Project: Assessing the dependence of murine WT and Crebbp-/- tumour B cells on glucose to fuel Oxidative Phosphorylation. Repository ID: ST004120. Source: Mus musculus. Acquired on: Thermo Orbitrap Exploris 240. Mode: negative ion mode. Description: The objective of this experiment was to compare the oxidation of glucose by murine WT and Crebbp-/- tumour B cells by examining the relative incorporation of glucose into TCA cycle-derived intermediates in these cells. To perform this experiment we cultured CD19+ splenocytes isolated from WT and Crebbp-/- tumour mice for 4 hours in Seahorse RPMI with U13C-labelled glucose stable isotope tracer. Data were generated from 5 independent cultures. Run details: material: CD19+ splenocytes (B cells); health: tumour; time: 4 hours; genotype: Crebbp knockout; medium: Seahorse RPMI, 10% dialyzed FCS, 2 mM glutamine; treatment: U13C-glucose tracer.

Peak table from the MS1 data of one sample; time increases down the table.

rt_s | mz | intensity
14 | 106.041 | 4.8e5
14 | 83.025 | 1.4e5
16 | 165.058 | 1.1e5
23 | 79.957 | 8.3e4
27 | 73.030 | 5.2e5
27 | 166.061 | 4.1e4
29 | 149.108 | 5.7e5
36 | 106.041 | 2.6e5
36 | 107.036 | 5.1e4
39 | 116.929 | 2.5e5
41 | 166.059 | 6.5e4
50 | 165.058 | 1.1e5
51 | 79.957 | 8.6e4
53 | 149.108 | 5.8e5
57 | 166.051 | 6.0e4
59 | 79.957 | 9.7e4
64 | 106.041 | 6.2e5
64 | 194.906 | 2.2e5
64 | 107.036 | 1.4e5
64 | 83.025 | 1.4e5
64 | 91.030 | 1.1e5
64 | 145.051 | 6.3e4
64 | 111.056 | 5.2e4
64 | 110.036 | 5.2e4
70 | 149.108 | 6.9e5
70 | 98.506 | 1.7e5
70 | 821.535 | 1.2e5
70 | 592.364 | 9.7e4
70 | 721.503 | 8.0e4
70 | 841.503 | 7.3e4
70 | 845.534 | 6.5e4
70 | 856.510 | 6.5e4
70 | 779.555 | 5.2e4
70 | 247.137 | 4.1e4
71 | 753.538 | 6.5e5
71 | 200.119 | 5.8e5
71 | 771.519 | 5.5e5
71 | 750.528 | 4.4e5
71 | 795.518 | 4.1e5
71 | 769.503 | 3.5e5
